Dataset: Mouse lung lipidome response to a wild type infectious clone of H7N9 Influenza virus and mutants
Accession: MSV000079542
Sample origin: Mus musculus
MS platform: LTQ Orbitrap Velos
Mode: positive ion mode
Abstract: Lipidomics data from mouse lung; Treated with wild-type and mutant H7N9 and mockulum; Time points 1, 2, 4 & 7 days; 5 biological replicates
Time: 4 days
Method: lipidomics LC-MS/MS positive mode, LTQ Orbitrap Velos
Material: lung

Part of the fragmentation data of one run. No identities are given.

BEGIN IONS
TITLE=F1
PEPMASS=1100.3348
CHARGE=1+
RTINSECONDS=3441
355.095 100
429.109 64
503.108 55
1037.285 43
281.038 34
445.255 26
371.122 22
341.023 21
267.051 14
577.172 13
519.146 9
815.250 6
249.076 6
415.161 5
369.126 5
593.120 4
327.079 4
295.213 4
1021.097 3
251.033 3
265.182 3
325.035 3
END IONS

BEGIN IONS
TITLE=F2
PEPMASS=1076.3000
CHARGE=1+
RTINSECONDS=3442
1041.297 100
1040.355 33
357.110 16
431.218 13
355.074 13
505.235 12
373.198 10
356.002 7
504.331 7
506.221 7
281.073 6
430.154 6
432.156 6
503.267 5
358.224 5
372.177 5
445.147 5
507.186 5
446.264 5
429.157 5
433.150 5
579.269 4
END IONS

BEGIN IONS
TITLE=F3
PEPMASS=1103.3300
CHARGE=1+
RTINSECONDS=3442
356.131 100
1040.351 90
355.073 88
357.088 73
504.176 61
281.044 54
505.176 48
429.296 48
503.151 41
431.116 37
506.182 32
358.185 32
447.464 27
432.134 26
371.169 26
430.119 25
446.128 24
1039.639 24
576.948 23
445.158 20
341.048 19
282.101 17
END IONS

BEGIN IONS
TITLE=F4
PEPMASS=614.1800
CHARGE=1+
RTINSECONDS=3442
357.059 100
359.044 69
358.057 52
356.089 29
355.078 21
581.148 10
597.126 7
283.037 6
373.049 6
223.033 5
375.099 4
374.061 3
221.115 3
285.101 2
222.066 2
268.956 2
281.035 2
284.023 2
282.081 2
END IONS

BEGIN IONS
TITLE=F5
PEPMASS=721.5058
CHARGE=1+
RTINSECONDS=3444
184.073 100
185.077 29
186.077 17
495.260 4
611.188 2
187.081 2
END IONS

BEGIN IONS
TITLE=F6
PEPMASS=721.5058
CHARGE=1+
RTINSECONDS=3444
183.983 100
185.036 28
185.973 18
580.562 8
480.390 4
481.452 4
703.679 4
187.003 3
479.654 3
463.284 3
END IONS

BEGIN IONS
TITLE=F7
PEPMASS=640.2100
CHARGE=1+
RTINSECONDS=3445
623.484 100
356.103 95
622.627 79
580.634 77
149.177 68
289.300 66
577.438 50
311.290 48
251.139 46
307.247 46
308.236 44
576.690 43
357.144 41
255.197 40
328.390 37
521.396 37
519.464 32
224.268 27
603.789 26
553.201 23
385.384 22
374.312 22
END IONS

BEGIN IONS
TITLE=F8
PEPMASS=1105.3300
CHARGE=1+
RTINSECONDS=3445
431.108 100
357.063 74
1042.248 63
356.148 51
355.096 51
434.196 49
358.198 41
505.137 40
506.263 30
343.092 29
432.211 29
373.265 26
507.126 24
429.147 22
342.126 22
1041.162 18
446.184 18
283.866 17
430.083 16
359.110 16
522.277 16
581.257 16
END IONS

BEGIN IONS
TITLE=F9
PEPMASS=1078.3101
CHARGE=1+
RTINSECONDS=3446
1043.359 100
1042.724 31
357.112 18
356.180 12
431.149 11
433.144 10
507.183 10
283.075 9
358.187 9
1041.757 9
432.199 9
506.176 8
355.160 7
504.265 6
360.143 6
END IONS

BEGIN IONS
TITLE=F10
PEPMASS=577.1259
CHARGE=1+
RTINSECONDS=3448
355.102 100
221.084 96
415.150 73
558.672 51
281.111 46
559.651 38
489.179 37
264.326 36
265.295 24
239.148 12
560.564 10
341.160 7
546.700 7
247.291 6
266.305 5
281.972 4
207.029 4
531.598 4
153.137 3
518.926 3
416.011 3
547.680 3
END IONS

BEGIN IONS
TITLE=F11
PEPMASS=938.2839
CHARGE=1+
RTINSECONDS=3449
429.188 100
903.343 73
889.294 60
355.131 57
371.259 33
445.254 29
503.145 17
341.083 17
888.548 14
281.093 12
266.999 10
651.023 9
902.287 7
519.225 4
901.086 4
920.430 4
736.687 4
667.140 3
562.291 3
369.153 3
372.366 3
577.217 3
END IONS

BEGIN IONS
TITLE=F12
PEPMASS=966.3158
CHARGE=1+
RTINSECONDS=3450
429.082 100
355.057 58
889.190 38
340.994 20
903.304 18
445.105 18
281.019 17
503.191 14
371.065 11
267.016 8
651.244 7
577.109 6
519.151 5
902.271 4
948.015 4
948.926 3
251.237 3
324.997 2
END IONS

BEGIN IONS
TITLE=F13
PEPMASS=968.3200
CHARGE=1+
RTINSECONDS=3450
891.268 100
431.165 82
355.086 82
429.182 71
430.221 58
905.196 42
356.152 36
505.250 21
357.155 19
373.216 19
340.876 15
281.300 13
503.171 12
445.242 12
653.318 12
372.233 11
669.089 11
447.295 10
950.597 10
845.470 8
269.077 8
371.173 7
END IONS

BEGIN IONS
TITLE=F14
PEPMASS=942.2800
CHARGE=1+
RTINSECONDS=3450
893.289 100
907.187 80
433.036 63
431.045 55
892.296 47
429.137 47
357.146 45
924.046 39
355.080 37
882.706 32
743.792 32
371.977 30
827.912 28
371.095 27
653.741 26
267.012 20
881.822 19
374.158 18
432.105 18
445.350 17
356.212 17
505.037 16
END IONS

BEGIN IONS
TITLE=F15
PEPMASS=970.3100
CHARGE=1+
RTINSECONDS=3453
893.126 100
431.156 63
429.180 36
357.155 31
355.154 29
907.367 23
356.142 21
430.157 19
808.700 19
432.247 15
359.325 14
358.146 13
374.182 11
371.278 10
342.229 9
523.230 9
282.051 9
373.136 9
789.229 8
952.919 8
951.635 8
579.417 8
END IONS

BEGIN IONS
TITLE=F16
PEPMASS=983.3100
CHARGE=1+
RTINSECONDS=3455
832.651 100
343.099 89
503.186 84
965.536 83
745.579 82
311.142 71
629.460 69
504.112 54
453.245 47
525.123 44
797.403 30
END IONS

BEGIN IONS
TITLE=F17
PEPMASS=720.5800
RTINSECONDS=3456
184.034 100
184.987 30
579.604 15
186.025 11
480.454 5
479.487 3
551.598 3
END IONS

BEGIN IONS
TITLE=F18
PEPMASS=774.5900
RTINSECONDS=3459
731.529 100
184.007 53
633.535 18
651.562 9
414.288 7
390.296 6
732.251 5
237.034 3
481.255 3
385.263 2
756.549 2
END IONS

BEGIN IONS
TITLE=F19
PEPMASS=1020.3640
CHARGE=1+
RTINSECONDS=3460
1002.937 100
983.872 47
633.683 45
960.849 42
889.193 38
605.558 37
929.004 37
947.029 36
960.248 35
1001.941 35
860.987 35
985.097 33
646.643 32
390.361 31
839.050 29
925.206 28
957.901 26
288.112 26
253.075 23
551.568 23
686.721 23
429.174 22
END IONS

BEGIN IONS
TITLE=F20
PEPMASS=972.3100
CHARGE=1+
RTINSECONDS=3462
895.365 100
909.589 87
430.101 79
359.274 76
431.295 71
357.112 66
434.130 65
908.744 56
432.205 49
433.114 47
373.188 44
358.112 43
356.085 36
345.192 35
429.032 35
954.953 34
506.262 32
894.595 25
599.254 24
588.420 24
418.970 24
270.016 23
END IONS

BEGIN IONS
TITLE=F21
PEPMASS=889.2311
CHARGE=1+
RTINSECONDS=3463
184.025 100
829.629 32
871.813 30
871.008 21
704.694 15
504.490 14
852.943 13
703.631 12
718.707 11
828.866 10
262.203 10
843.799 10
604.731 9
738.046 9
632.596 8
768.916 7
355.184 7
572.634 7
611.063 6
636.050 6
753.583 5
840.353 5
END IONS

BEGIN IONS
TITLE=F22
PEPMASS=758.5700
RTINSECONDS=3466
184.003 100
698.519 48
699.513 34
617.579 26
574.526 6
697.505 5
575.592 4
503.221 4
294.259 4
660.694 3
281.013 3
740.760 3
END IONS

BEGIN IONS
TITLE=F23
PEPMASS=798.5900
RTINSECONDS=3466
657.636 100
755.547 23
656.733 19
184.046 11
655.675 7
739.562 5
738.578 5
658.466 4
END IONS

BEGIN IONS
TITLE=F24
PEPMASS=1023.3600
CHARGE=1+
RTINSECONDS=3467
1005.128 100
906.811 42
775.146 41
964.991 29
963.057 27
1005.919 25
992.029 24
820.611 24
441.396 23
809.980 23
964.025 21
813.786 19
698.356 18
427.342 18
1006.819 18
946.762 18
804.643 18
628.701 18
994.365 17
721.519 17
902.115 16
761.542 16
END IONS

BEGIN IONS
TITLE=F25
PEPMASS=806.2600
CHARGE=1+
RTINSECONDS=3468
237.079 100
238.080 27
239.076 27
184.073 15
311.098 6
163.060 3
312.098 3
313.096 3
END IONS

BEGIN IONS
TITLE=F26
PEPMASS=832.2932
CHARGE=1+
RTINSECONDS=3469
649.515 100
184.073 62
146.982 45
237.079 16
627.534 12
773.505 12
355.069 9
341.305 7
299.062 5
221.084 4
648.565 4
489.233 3
281.053 3
185.078 3
125.000 2
149.045 2
551.511 2
415.041 2
END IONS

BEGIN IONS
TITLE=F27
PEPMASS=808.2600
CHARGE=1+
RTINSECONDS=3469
184.073 100
146.982 51
625.515 48
237.079 34
239.076 27
603.534 22
238.080 16
749.508 11
185.077 7
240.078 4
125.000 3
313.096 2
95.086 2
465.239 2
END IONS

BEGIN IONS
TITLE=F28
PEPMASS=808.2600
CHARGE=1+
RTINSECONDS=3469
759.242 100
749.570 67
758.414 15
625.566 12
237.055 10
239.035 8
238.044 6
184.029 5
757.462 3
760.000 3
667.621 2
240.063 2
END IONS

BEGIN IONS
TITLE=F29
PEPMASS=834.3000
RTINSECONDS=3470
775.608 100
774.637 43
184.065 22
651.602 16
649.679 8
355.068 8
757.298 6
791.604 6
650.611 5
445.135 4
371.091 4
773.657 4
429.108 4
776.756 4
816.695 3
747.584 3
756.443 2
341.076 2
281.085 2
END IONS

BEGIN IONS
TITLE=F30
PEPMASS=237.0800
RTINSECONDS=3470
237.080 100
195.036 81
116.968 71
134.979 8
223.064 4
152.989 2
END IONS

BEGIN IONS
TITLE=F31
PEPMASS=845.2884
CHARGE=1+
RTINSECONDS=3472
705.637 100
787.523 54
183.947 28
663.576 27
786.552 25
661.761 18
704.479 16
827.899 11
687.819 9
803.710 9
518.182 7
576.285 6
506.556 5
753.769 5
706.604 5
783.866 5
811.285 5
589.460 5
802.818 4
605.745 4
828.976 4
770.726 4
END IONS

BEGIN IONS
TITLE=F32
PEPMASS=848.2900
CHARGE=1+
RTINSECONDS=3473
184.031 100
771.268 57
788.741 53
789.645 49
707.614 35
503.147 31
830.659 29
706.804 24
787.822 19
799.206 18
725.126 17
429.077 14
829.683 12
812.958 9
237.127 9
706.002 7
568.612 7
478.378 7
815.907 6
659.836 5
766.731 5
761.666 5
END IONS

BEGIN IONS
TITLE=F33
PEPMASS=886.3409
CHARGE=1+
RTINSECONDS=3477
184.073 100
100.112 29
848.990 11
124.999 10
146.982 8
342.295 8
402.400 7
302.359 7
626.669 7
272.324 7
264.036 7
618.381 7
131.168 7
397.366 7
317.395 7
104.089 6
481.560 6
859.846 6
109.910 6
END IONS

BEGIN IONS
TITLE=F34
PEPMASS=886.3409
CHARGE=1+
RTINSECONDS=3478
826.587 100
827.681 47
868.780 43
867.884 37
701.708 19
825.668 16
702.592 15
703.669 11
184.038 9
740.691 7
828.576 7
602.124 6
850.646 6
746.697 6
824.879 6
851.806 5
546.423 5
630.457 5
745.447 5
527.445 5
529.422 5
504.358 5
END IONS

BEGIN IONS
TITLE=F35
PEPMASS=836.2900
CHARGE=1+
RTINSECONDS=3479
183.997 100
651.560 89
776.553 88
777.641 23
652.660 16
759.308 11
775.668 10
818.552 5
184.990 4
778.622 3
653.766 2
712.824 2
650.468 2
END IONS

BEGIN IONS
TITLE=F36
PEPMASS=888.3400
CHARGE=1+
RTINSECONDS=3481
184.076 100
870.110 84
703.708 79
828.697 63
870.859 62
627.763 34
831.210 30
825.758 27
856.854 27
747.587 21
655.654 19
628.750 18
852.686 18
853.828 17
827.669 16
871.969 16
702.589 16
797.121 16
741.490 15
654.352 15
682.661 15
602.339 15
END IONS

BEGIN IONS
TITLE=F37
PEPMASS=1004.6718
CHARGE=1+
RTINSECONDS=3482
948.764 100
786.599 46
986.818 33
550.478 28
834.648 26
219.120 23
494.330 21
384.257 21
836.558 17
892.751 16
730.476 14
808.738 10
365.272 10
602.433 10
568.443 9
778.661 9
696.498 8
941.842 8
820.600 8
325.230 8
590.455 8
780.565 8
END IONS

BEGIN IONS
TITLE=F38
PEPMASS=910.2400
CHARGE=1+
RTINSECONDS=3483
355.070 100
357.067 56
285.009 47
281.052 43
356.071 43
359.029 42
299.061 33
341.018 31
223.064 28
360.026 25
283.018 23
361.026 23
149.045 19
225.043 15
286.010 14
342.019 13
287.006 13
300.065 13
343.016 12
431.085 11
301.061 10
266.998 10
END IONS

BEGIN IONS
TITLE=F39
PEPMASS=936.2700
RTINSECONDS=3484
918.738 100
445.117 99
371.213 64
876.722 58
917.679 54
355.100 48
519.254 40
877.763 35
503.264 35
341.069 34
281.108 33
429.151 32
311.305 30
283.218 29
875.809 24
796.708 20
753.579 20
919.583 19
751.815 15
547.137 15
267.018 14
834.740 12
END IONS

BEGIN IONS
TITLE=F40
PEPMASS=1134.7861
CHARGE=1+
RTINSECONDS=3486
1116.804 100
630.649 24
971.797 14
972.913 11
954.829 6
1099.140 6
1074.993 4
1117.715 4
792.533 4
810.678 4
648.531 3
697.737 3
527.281 3
816.023 3
969.195 3
605.681 3
849.696 2
723.094 2
1071.995 2
685.875 2
902.523 2
END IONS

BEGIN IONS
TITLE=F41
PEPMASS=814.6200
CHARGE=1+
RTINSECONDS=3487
184.027 100
185.012 19
771.570 10
673.691 6
186.025 4
755.623 3
END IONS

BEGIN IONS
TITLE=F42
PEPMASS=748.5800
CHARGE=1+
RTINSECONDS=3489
607.631 100
184.056 85
606.660 15
364.273 11
605.655 8
385.314 4
185.013 3
624.682 2
608.554 2
730.616 2
END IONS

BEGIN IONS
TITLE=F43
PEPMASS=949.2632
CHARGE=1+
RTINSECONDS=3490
930.821 100
932.693 68
889.590 51
819.317 41
679.832 39
867.732 38
931.992 37
875.616 37
671.727 35
665.352 34
742.456 34
389.081 33
547.412 32
809.691 28
784.464 28
298.910 26
625.747 25
714.334 25
649.362 24
917.483 24
886.951 24
517.421 23
END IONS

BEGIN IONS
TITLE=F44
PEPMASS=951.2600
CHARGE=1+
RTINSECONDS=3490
933.904 100
907.978 98
943.193 86
933.126 85
891.469 81
538.387 77
464.447 75
785.708 67
653.030 57
602.032 53
888.410 53
736.793 51
647.703 48
687.404 48
579.284 47
663.764 46
589.697 44
871.901 43
892.817 42
221.074 37
915.714 36
759.702 32
END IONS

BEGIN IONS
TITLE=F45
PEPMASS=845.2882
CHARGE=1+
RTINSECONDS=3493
785.593 100
786.595 63
801.627 11
703.674 11
660.613 11
827.727 8
826.691 6
802.782 5
184.001 5
704.531 4
787.532 4
661.559 4
662.569 2
END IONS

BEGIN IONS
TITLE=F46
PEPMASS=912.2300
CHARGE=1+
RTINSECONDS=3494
357.068 100
356.070 100
355.069 83
285.008 61
361.028 55
287.006 43
281.050 40
149.045 37
359.044 35
358.072 34
301.058 29
266.999 27
299.061 27
286.010 26
300.059 26
225.046 25
223.065 25
282.052 22
184.072 22
343.019 19
644.520 17
588.335 17
END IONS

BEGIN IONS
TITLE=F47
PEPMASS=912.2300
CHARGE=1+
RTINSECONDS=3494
447.238 100
373.130 62
431.092 57
372.169 50
371.043 49
449.141 48
281.041 46
357.074 46
343.067 40
356.116 37
448.164 35
446.234 34
374.082 32
282.986 31
445.180 31
341.029 29
430.134 29
355.164 29
342.016 28
266.998 27
282.083 25
358.094 22
END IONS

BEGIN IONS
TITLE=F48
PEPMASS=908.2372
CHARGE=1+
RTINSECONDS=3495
355.070 100
359.029 41
285.010 35
299.061 31
341.017 26
281.051 25
223.063 14
149.045 13
225.042 11
429.088 9
266.999 7
371.099 4
268.977 3
305.982 3
415.036 3
324.985 2
END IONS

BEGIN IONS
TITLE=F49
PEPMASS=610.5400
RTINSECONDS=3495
355.070 100
221.084 23
299.062 12
285.010 12
281.051 12
239.095 10
415.037 10
149.045 10
400.985 7
283.263 7
418.995 4
489.054 3
337.275 2
267.000 2
END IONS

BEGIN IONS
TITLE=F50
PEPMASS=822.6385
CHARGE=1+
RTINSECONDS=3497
183.946 100
681.596 92
763.568 11
680.941 5
682.291 4
185.029 4
762.613 3
639.618 2
740.558 2
END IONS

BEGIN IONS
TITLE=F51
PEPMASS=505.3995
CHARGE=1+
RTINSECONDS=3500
487.545 100
460.311 31
283.067 29
445.441 24
281.077 24
488.326 23
417.215 18
282.165 18
446.477 15
486.829 13
442.351 10
447.465 10
449.475 8
375.371 8
459.358 7
435.862 7
489.027 7
402.390 7
253.000 7
429.204 7
165.209 7
389.749 6
END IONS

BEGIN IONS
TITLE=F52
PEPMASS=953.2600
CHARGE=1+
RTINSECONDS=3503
935.914 100
895.822 61
909.112 48
893.755 38
807.566 37
834.635 35
839.260 33
547.531 31
311.254 31
669.580 27
684.589 25
934.741 25
671.660 25
731.830 24
735.665 22
894.889 21
668.367 21
551.586 20
869.551 20
443.270 20
893.072 19
337.226 18
END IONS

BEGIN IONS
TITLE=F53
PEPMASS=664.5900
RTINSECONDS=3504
608.464 100
552.393 13
607.487 13
551.417 3
629.640 2
END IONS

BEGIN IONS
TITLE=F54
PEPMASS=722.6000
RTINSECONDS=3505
184.073 100
185.077 26
598.553 16
186.078 11
END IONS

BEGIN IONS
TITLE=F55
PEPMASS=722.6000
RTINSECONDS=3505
184.031 100
598.633 61
185.029 30
186.017 13
581.680 3
END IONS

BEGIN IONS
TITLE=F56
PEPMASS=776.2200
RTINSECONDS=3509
392.268 100
237.052 96
184.033 40
385.259 35
239.017 31
238.033 30
733.582 27
732.568 24
758.604 20
373.095 14
311.061 13
371.120 12
355.059 11
357.073 10
184.980 10
207.022 9
372.139 8
313.149 8
651.613 8
635.553 6
356.126 6
390.265 5
END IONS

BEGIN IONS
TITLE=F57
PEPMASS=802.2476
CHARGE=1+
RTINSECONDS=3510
758.542 100
183.987 88
759.540 78
418.315 24
660.541 19
677.648 19
661.598 16
678.601 14
784.666 14
184.963 13
783.692 13
742.586 10
743.652 8
679.699 8
757.677 6
385.261 6
414.372 6
741.684 4
415.406 3
617.613 3
639.559 3
311.028 3
END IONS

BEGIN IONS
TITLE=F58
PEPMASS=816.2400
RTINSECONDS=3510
184.036 100
757.613 82
631.623 30
773.595 29
675.622 24
185.016 21
797.743 20
630.639 16
798.733 13
756.779 13
772.643 12
186.054 12
674.662 10
693.590 7
629.907 6
758.625 4
755.689 3
771.769 3
633.605 3
632.582 3
432.464 2
799.757 2
END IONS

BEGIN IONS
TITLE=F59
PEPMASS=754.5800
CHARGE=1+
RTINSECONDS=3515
392.325 100
364.297 98
613.618 96
391.386 43
736.612 38
363.370 33
393.289 23
390.333 22
695.534 15
394.295 13
365.284 13
388.291 6
362.342 6
418.312 4
416.301 3
366.311 3
361.299 3
266.327 3
571.541 2
737.347 2
END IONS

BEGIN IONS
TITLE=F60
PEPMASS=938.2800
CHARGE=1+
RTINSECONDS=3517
445.200 100
355.086 98
371.155 90
281.119 79
429.119 66
920.865 60
919.782 57
879.756 57
878.749 53
372.137 52
342.073 51
446.149 48
341.200 48
447.181 45
877.983 42
357.127 42
431.196 41
343.035 40
283.090 36
356.300 33
373.223 31
267.028 27
END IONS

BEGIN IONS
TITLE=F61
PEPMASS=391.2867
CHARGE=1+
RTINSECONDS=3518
148.962 100
279.080 98
113.079 36
260.923 24
166.957 21
294.361 9
373.283 8
293.270 6
292.295 2
END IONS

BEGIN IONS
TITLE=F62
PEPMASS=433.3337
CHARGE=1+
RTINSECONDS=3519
98.984 100
149.023 27
210.950 20
208.953 13
433.339 4
212.946 3
363.024 2
END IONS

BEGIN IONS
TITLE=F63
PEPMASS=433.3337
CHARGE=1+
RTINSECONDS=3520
275.065 100
289.103 87
141.033 59
320.896 53
127.074 50
322.899 42
293.120 31
415.435 26
307.102 24
99.067 17
148.947 15
345.016 9
416.366 8
210.987 6
318.973 5
321.862 5
287.970 5
370.278 4
424.039 4
208.919 4
391.391 3
424.865 3
END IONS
